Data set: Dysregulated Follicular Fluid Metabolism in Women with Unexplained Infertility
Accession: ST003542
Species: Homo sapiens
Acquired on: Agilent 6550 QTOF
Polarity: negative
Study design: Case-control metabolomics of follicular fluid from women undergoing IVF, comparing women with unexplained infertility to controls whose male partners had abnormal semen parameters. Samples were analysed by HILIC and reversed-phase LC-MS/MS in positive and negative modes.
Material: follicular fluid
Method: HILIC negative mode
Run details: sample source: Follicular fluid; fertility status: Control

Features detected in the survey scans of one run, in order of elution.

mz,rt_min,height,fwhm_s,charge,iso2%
703.0346,0.19,4.9e2,6,-,-
196.9442,0.21,3.7e2,5,-,-
733.0844,0.23,5.3e2,29,-,-
301.8246,0.23,4.7e2,8,-,-
679.0826,0.23,2.5e2,7,-,-
187.8727,0.26,8.2e2,24,-,-
253.8267,0.26,5.7e2,9,-,-
110.9069,0.26,4.6e2,26,-,-
238.8752,0.26,2.6e2,9,-,-
216.9265,0.28,7.7e2,16,-,-
225.8968,0.28,6.2e2,18,-,-
304.9120,0.28,3.4e2,11,-,-
664.9375,0.28,2.8e2,8,-,-
299.9513,0.32,3.9e2,26,-,-
653.0846,0.32,3.8e2,6,-,-
641.1057,0.32,3.6e2,14,-,-
172.8869,0.32,3.1e2,8,-,-
162.0197,0.34,8.0e2,8,-,-
247.0392,0.34,6.9e2,11,-,-
194.8584,0.35,7.8e2,19,-,-
151.9166,0.35,5.2e2,12,-,-
166.9213,0.37,1.2e3,7,-,-
261.8466,0.37,4.9e2,20,-,-
305.5706,0.37,4.6e2,13,-,-
102.9545,0.37,4.4e2,10,-,-
190.8570,0.37,4.3e2,26,-,-
180.8585,0.37,3.6e2,5,-,-
178.8641,0.37,3.5e2,16,-,-
129.8673,0.37,3.4e2,27,-,-
150.9471,0.39,5.2e2,12,-,-
637.1204,0.39,3.7e2,10,-,-
817.1031,0.39,3.1e2,9,-,-
212.8810,0.39,3.1e2,10,-,-
165.8399,0.40,6.1e2,18,-,-
126.8803,0.40,4.8e2,19,-,-
144.9033,0.40,3.4e2,8,-,-
229.8686,0.42,1.0e3,11,-,-
127.0025,0.42,3.8e2,13,-,-
170.9867,0.42,3.4e2,7,-,-
748.0725,0.42,3.3e2,10,-,-
258.8201,0.44,6.2e2,5,-,-
128.8780,0.44,5.3e2,10,-,-
140.8673,0.44,3.8e2,10,-,-
610.0606,0.45,3.5e2,10,-,-
154.9732,0.47,8.3e2,10,-,-
198.8556,0.47,6.0e2,26,-,-
231.8668,0.47,5.2e2,16,-,-
735.0267,0.47,3.3e2,12,-,-
229.8727,0.51,9.6e2,10,-,-
176.9350,0.51,6.0e2,13,-,-
198.8928,0.51,5.3e2,8,-,-
137.8987,0.51,3.7e2,10,-,-
176.9093,0.51,3.4e2,15,-,-
265.8486,0.53,1.3e3,10,-,-
208.8664,0.53,7.8e2,22,-,-
258.8451,0.53,3.9e2,10,-,-
187.8698,0.54,6.8e2,17,-,-
310.8794,0.54,5.1e2,24,-,-
172.8890,0.54,4.8e2,9,-,-
232.9237,0.54,3.1e2,12,-,-
615.1385,0.56,1.0e3,12,-,-
181.8965,0.56,9.2e2,17,-,-
198.9175,0.56,8.1e2,23,-,-
183.9125,0.56,7.6e2,16,-,-
281.8473,0.56,4.8e2,16,-,-
267.8444,0.56,4.6e2,10,-,-
193.8599,0.56,4.4e2,13,-,-
415.6456,0.56,3.9e2,6,-,-
695.0399,0.56,3.1e2,15,-,-
217.8513,0.58,1.0e3,12,-,-
216.9288,0.58,7.1e2,11,-,-
769.0416,0.58,5.2e2,12,-,-
303.0513,0.58,5.1e2,15,-,-
411.6530,0.59,5.1e2,22,-,-
773.1946,0.61,1.0e3,17,-,-
230.9548,0.61,7.3e2,14,-,-
152.9771,0.61,6.9e2,24,-,-
146.9379,0.61,6.6e2,22,-,-
239.9015,0.61,6.3e2,23,-,-
180.9001,0.61,6.1e2,22,-,-
795.1832,0.61,3.4e2,6,-,-
718.8512,0.74,1.2e3,19,-,-
833.8598,0.79,1.1e3,15,-,-
898.8098,0.79,9.6e2,15,-,-
752.8160,0.79,7.5e2,19,-,-
929.4992,0.87,1.1e3,15,-,-
470.8909,0.94,1.2e3,15,-,-
756.8197,0.94,1.2e3,15,-,-
867.8514,0.94,1.1e3,15,-,-
368.8852,1.35,1.1e3,26,-,-
176.0096,1.35,8.9e2,20,-,-
518.9084,1.40,9.4e2,18,-,-
448.8536,1.40,7.2e2,18,-,-
342.8903,1.47,1.2e3,16,-,-
284.9315,1.47,1.2e3,20,-,-
460.9492,1.47,1.1e3,19,-,-
398.8538,1.47,1.1e3,20,-,-
427.0997,1.47,1.0e3,20,-,-
346.9253,1.47,7.4e2,20,-,-
376.9488,1.47,7.0e2,18,-,-
429.0231,1.47,7.0e2,24,-,-
311.8827,1.47,6.8e2,37,-,-
446.9252,1.53,1.2e3,16,-,-
314.0133,1.53,1.2e3,16,-,-
305.9155,1.53,1.1e3,23,-,-
478.8994,1.53,9.7e2,16,-,-
482.9759,1.53,8.4e2,18,-,-
552.8893,1.53,8.0e2,16,-,-
202.9969,1.53,5.8e2,29,-,-
123.0077,1.59,1.2e3,36,-,-
291.8846,1.59,1.1e3,20,-,-
265.9100,1.59,7.5e2,20,-,-
402.8929,1.66,1.2e3,25,-,-
186.8715,1.66,1.2e3,29,-,-
253.8246,1.66,9.0e2,21,-,-
256.8176,1.66,8.4e2,16,-,-
208.9119,1.66,7.6e2,29,-,-
261.8118,1.73,6.3e2,25,-,-
115.0012,1.80,8.6e2,38,-,-
255.2305,1.80,6.2e2,42,-,-
839.1415,1.80,6.0e2,48,-,-
797.0470,1.80,6.0e2,48,-,-
254.9245,1.88,6.6e2,24,-,-
242.9445,1.88,6.0e2,22,-,-
614.1417,1.88,6.0e2,45,-,-
143.8647,1.96,1.1e3,92,-,-
212.9427,2.01,9.5e2,15,-,-
146.9600,2.01,8.5e2,26,-,-
150.8862,2.01,7.6e2,33,-,-
237.9332,2.01,7.6e2,15,-,-
204.9243,2.01,7.1e2,9,-,-
206.8691,2.01,6.9e2,13,-,-
352.7791,2.01,5.8e2,23,-,-
289.9092,2.01,5.6e2,9,-,-
328.8027,2.01,5.6e2,41,-,-
220.9545,2.01,5.1e2,9,-,-
753.0802,2.01,5.1e2,50,-,-
173.1021,2.01,4.6e2,25,-,-
116.9945,2.01,3.8e2,12,-,-
673.0627,2.01,3.5e2,9,-,-
165.0151,2.01,2.9e2,9,-,-
817.1585,2.05,1.1e3,102,1,-
292.8274,2.05,8.2e2,21,-,-
671.0717,2.05,8.1e2,43,-,-
263.8819,2.05,7.6e2,21,-,-
248.9089,2.05,6.7e2,25,-,-
280.9247,2.05,6.3e2,29,-,-
208.8463,2.05,5.7e2,11,-,-
286.9445,2.05,5.3e2,16,-,-
243.8770,2.05,4.0e2,13,-,-
275.0413,2.07,7.6e2,9,-,-
130.0503,2.07,7.5e2,13,-,-
295.0502,2.07,6.2e2,52,-,-
152.9748,2.07,6.1e2,27,-,-
330.8009,2.07,5.7e2,24,-,-
236.8651,2.09,1.2e3,61,-,-
113.0229,2.09,4.8e2,6,-,-
126.9027,2.09,4.3e2,17,-,-
180.8984,2.09,3.7e2,13,-,-
145.0589,2.10,8.8e2,36,-,-
266.8018,2.10,7.7e2,29,-,-
225.9030,2.10,7.3e2,13,-,-
162.0185,2.10,7.3e2,153,-,-
146.9361,2.10,6.9e2,15,-,-
482.0992,2.10,4.3e2,6,-,-
346.7660,2.10,4.1e2,24,-,-
270.7980,2.14,8.4e2,27,-,-
352.7824,2.14,5.5e2,37,-,-
278.8282,2.14,4.8e2,20,-,-
172.9989,2.14,4.5e2,26,-,-
238.9319,2.14,4.4e2,15,-,-
203.0782,2.14,3.9e2,10,-,-
337.9276,2.14,3.8e2,9,-,-
144.9034,2.14,3.5e2,11,-,-
649.0843,2.16,9.9e2,46,-,-
152.9774,2.16,8.1e2,114,-,-
256.8200,2.16,8.1e2,22,-,-
183.9078,2.16,7.8e2,12,-,-
614.1449,2.16,7.8e2,53,-,-
138.8656,2.16,7.0e2,10,-,-
154.9725,2.16,5.8e2,38,-,-
354.7776,2.16,5.5e2,22,-,-
453.0739,2.16,4.4e2,44,-,-
176.9605,2.16,4.3e2,19,-,-
124.8898,2.21,1.0e3,106,-,-
138.9161,2.21,7.7e2,103,-,-
228.0293,2.21,6.6e2,7,-,-
286.8106,2.21,5.5e2,20,-,-
200.9210,2.21,4.6e2,7,-,-
286.8622,2.21,4.3e2,10,-,-
290.8577,2.21,4.3e2,11,-,-
253.9798,2.21,4.1e2,21,-,-
290.0861,2.21,3.7e2,8,-,-
224.8409,2.21,3.3e2,7,-,-
713.0262,2.21,3.2e2,18,-,-
263.8439,2.23,1.1e3,10,-,-
366.0545,2.23,1.1e3,10,-,-
215.8679,2.23,9.4e2,110,-,-
242.9422,2.23,5.9e2,12,-,-
270.8419,2.23,5.9e2,12,-,-
193.8597,2.23,5.4e2,30,-,-
184.9464,2.23,5.4e2,23,-,-
152.8803,2.23,5.2e2,10,-,-
428.0572,2.23,4.9e2,8,-,-
165.9014,2.23,4.8e2,27,-,-
194.9459,2.23,4.0e2,12,-,-
316.8700,2.23,3.9e2,11,-,-
227.9841,2.23,3.8e2,11,-,-
326.7560,2.23,3.5e2,21,-,-
776.2042,2.23,2.7e2,11,-,-
172.8895,2.24,7.3e2,53,-,-
180.9002,2.24,6.9e2,8,-,-
137.0234,2.24,5.6e2,57,-,-
210.8412,2.24,5.2e2,36,-,-
170.9867,2.24,4.4e2,16,-,-
678.0914,2.24,3.5e2,28,-,-
272.8393,2.26,1.1e3,31,-,-
138.8626,2.26,9.3e2,13,-,-
188.8624,2.26,7.0e2,21,-,-
130.8882,2.26,7.0e2,45,-,-
215.0301,2.26,6.5e2,12,-,-
214.8782,2.26,6.2e2,16,-,-
126.8802,2.26,6.1e2,15,-,-
123.8995,2.28,5.7e2,34,-,-
241.9184,2.28,4.5e2,19,-,-
262.7843,2.28,4.2e2,19,-,-
303.0520,2.28,4.2e2,42,-,-
587.1236,2.29,8.3e2,12,1,-
775.1951,2.29,7.5e2,105,-,-
117.0542,2.29,7.1e2,18,-,-
238.8757,2.29,6.9e2,10,-,-
797.1746,2.29,5.2e2,61,-,-
118.0494,2.29,5.1e2,27,-,-
176.0102,2.29,4.6e2,12,-,-
276.8846,2.29,3.9e2,20,-,-
181.8962,2.33,1.2e3,104,-,-
194.8593,2.33,9.6e2,56,-,-
317.8306,2.33,6.5e2,75,-,-
112.9055,2.33,3.6e2,28,-,-
134.9868,2.33,3.5e2,6,-,-
179.8404,2.35,1.2e3,145,-,-
187.8729,2.35,1.1e3,69,-,-
148.9462,2.35,7.8e2,31,-,-
244.8969,2.35,7.4e2,39,-,-
114.9984,2.35,6.5e2,10,-,-
312.8341,2.35,6.3e2,12,-,-
330.7980,2.35,5.2e2,20,-,-
317.8257,2.35,5.1e2,44,-,-
337.9243,2.35,5.0e2,16,-,-
176.0389,2.35,4.0e2,17,-,-
306.8671,2.35,3.8e2,12,-,-
254.9869,2.35,3.3e2,10,-,-
731.0228,2.35,2.8e2,11,-,-
225.8292,2.35,2.6e2,12,-,-
177.8438,2.36,1.3e3,52,-,-
181.8369,2.36,7.0e2,60,-,-
116.9949,2.36,4.4e2,32,-,-
392.7999,2.36,4.2e2,21,-,-
182.8591,2.36,4.0e2,17,-,-
168.9470,2.41,7.7e2,13,-,-
292.8235,2.41,6.4e2,28,-,-
317.0975,2.41,4.9e2,13,-,-
101.9259,2.41,4.0e2,18,-,-
304.9144,2.41,3.8e2,24,-,-
217.8123,2.41,3.6e2,9,-,-
224.8393,2.41,3.0e2,11,-,-
152.8829,2.42,6.6e2,64,-,-
165.8400,2.42,5.9e2,51,-,-
731.0994,2.42,5.0e2,40,-,-
261.8123,2.42,4.8e2,13,-,-
235.9268,2.42,4.7e2,35,-,-
657.1055,2.42,3.8e2,18,-,-
316.8269,2.42,3.5e2,9,-,-
212.8792,2.44,8.4e2,12,-,-
312.8772,2.44,7.7e2,17,-,-
796.1792,2.44,6.5e2,109,-,-
649.0749,2.44,6.2e2,12,-,-
332.8407,2.44,6.1e2,21,-,-
180.8625,2.44,5.0e2,28,-,-
110.9084,2.44,5.0e2,44,-,-
127.0018,2.44,4.4e2,13,-,-
150.9460,2.44,4.4e2,11,-,-
161.8756,2.44,4.4e2,32,-,-
390.8024,2.44,4.4e2,11,-,-
116.9269,2.46,1.1e3,76,-,-
229.8734,2.46,9.8e2,80,-,-
266.8042,2.46,6.8e2,17,-,-
267.8443,2.46,5.7e2,55,-,-
121.0284,2.46,5.4e2,28,-,-
231.8702,2.46,5.2e2,23,-,-
336.8888,2.46,4.9e2,20,-,-
196.8903,2.46,4.0e2,10,-,-
188.8930,2.47,5.6e2,8,-,-
286.8597,2.47,3.6e2,7,-,-
141.8896,2.49,1.1e3,112,-,-
261.8089,2.49,4.4e2,33,-,-
275.0880,2.49,4.4e2,16,-,-
201.8768,2.49,3.9e2,20,-,-
172.9578,2.49,3.4e2,29,-,-
127.8694,2.53,1.2e3,92,-,-
371.9040,2.53,8.4e2,36,-,-
322.0437,2.53,8.2e2,14,-,-
138.8658,2.53,7.3e2,46,-,-
115.0392,2.53,7.1e2,51,-,-
247.0410,2.53,5.6e2,28,-,-
232.9132,2.53,5.6e2,7,-,-
305.8188,2.53,3.9e2,7,-,-
344.7692,2.53,3.6e2,16,-,-
264.9920,2.53,3.3e2,14,-,-
283.2638,2.55,9.2e2,18,-,-
150.8871,2.55,6.2e2,39,-,-
151.9198,2.55,6.1e2,43,-,-
161.9249,2.55,4.8e2,28,-,-
154.0611,2.55,4.3e2,13,-,-
332.7969,2.55,4.3e2,27,-,-
190.9702,2.55,4.0e2,14,-,-
354.8258,2.55,3.8e2,14,-,-
202.8011,2.55,3.7e2,22,-,-
673.0614,2.55,2.9e2,10,-,-
294.8246,2.56,1.0e3,39,-,-
238.8793,2.56,9.4e2,24,-,-
135.9005,2.56,7.5e2,73,-,-
288.8068,2.56,6.3e2,56,-,-
231.8649,2.56,5.3e2,22,-,-
260.7851,2.56,4.0e2,10,-,-
145.9295,2.61,1.2e3,160,-,-
212.8834,2.61,9.7e2,18,-,-
281.8507,2.61,6.2e2,32,-,-
373.9020,2.61,5.3e2,46,-,-
190.8613,2.61,4.5e2,10,-,-
649.0863,2.62,9.2e2,29,-,-
214.8790,2.62,7.2e2,11,-,-
123.9023,2.62,4.8e2,12,-,-
376.8107,2.62,3.8e2,13,-,-
100.9088,2.62,3.5e2,11,-,-
394.7984,2.62,2.8e2,21,-,-
222.8432,2.64,9.8e2,56,-,-
239.9020,2.64,8.4e2,46,-,-
173.8295,2.64,7.8e2,46,-,-
158.8924,2.64,7.1e2,65,-,-
194.9462,2.64,6.7e2,13,-,-
120.9362,2.64,6.3e2,23,-,-
154.9725,2.64,5.5e2,12,-,-
189.8694,2.64,4.7e2,25,-,-
276.8824,2.64,4.4e2,7,-,-
232.8391,2.64,4.3e2,11,-,-
176.0096,2.64,4.3e2,15,-,-
753.0688,2.64,3.1e2,8,-,-
344.9940,2.64,2.8e2,13,-,-
185.0554,2.66,1.0e3,11,-,-
279.8560,2.66,8.9e2,122,-,-
218.0660,2.66,8.7e2,10,-,-
312.8809,2.66,7.6e2,11,-,-
274.8847,2.67,9.8e2,40,-,-
265.8444,2.67,9.4e2,32,-,-
336.8848,2.67,7.6e2,23,-,-
354.7800,2.67,3.9e2,20,-,-
118.0481,2.67,3.8e2,20,-,-
335.9284,2.67,3.8e2,11,-,-
206.8407,2.67,3.8e2,11,-,-
183.9119,2.69,9.2e2,136,-,-
146.0443,2.69,8.6e2,17,-,-
215.8653,2.69,6.9e2,11,-,-
190.9282,2.69,5.3e2,42,-,-
317.0968,2.69,4.4e2,16,-,-
180.8980,2.69,3.8e2,14,-,-
276.8288,2.69,3.6e2,23,-,-
143.8863,2.73,9.9e2,71,-,-
176.8222,2.73,8.6e2,19,-,-
146.9386,2.73,7.2e2,35,-,-
453.0745,2.73,6.2e2,128,-,-
190.8893,2.73,4.2e2,25,-,-
414.7839,2.73,4.0e2,16,-,-
230.8469,2.75,1.2e3,74,-,-
138.8636,2.75,6.2e2,8,-,-
185.8752,2.75,5.9e2,28,-,-
156.9525,2.75,5.7e2,10,-,-
212.9519,2.75,5.2e2,14,-,-
210.8432,2.75,5.1e2,13,-,-
299.9517,2.75,5.1e2,17,-,-
753.0816,2.75,4.4e2,9,-,-
176.0431,2.75,4.1e2,14,-,-
447.0617,2.76,1.2e3,10,-,-
102.9546,2.76,1.1e3,36,-,-
248.9088,2.76,5.2e2,23,-,-
128.0352,2.76,4.9e2,9,-,-
150.9815,2.76,4.7e2,41,-,-
171.0194,2.76,4.6e2,14,-,-
261.8480,2.76,4.3e2,16,-,-
316.8330,2.76,4.1e2,10,-,-
190.8560,2.76,3.7e2,17,-,-
228.9604,2.80,5.4e2,15,-,-
469.0421,2.80,5.2e2,10,-,-
113.0227,2.80,4.3e2,12,-,-
180.8596,2.80,4.2e2,10,-,-
222.8882,2.80,4.0e2,12,-,-
272.8405,2.81,8.6e2,28,-,-
253.9799,2.81,3.4e2,12,-,-
200.9213,2.83,5.8e2,7,-,-
151.9183,2.83,5.1e2,18,-,-
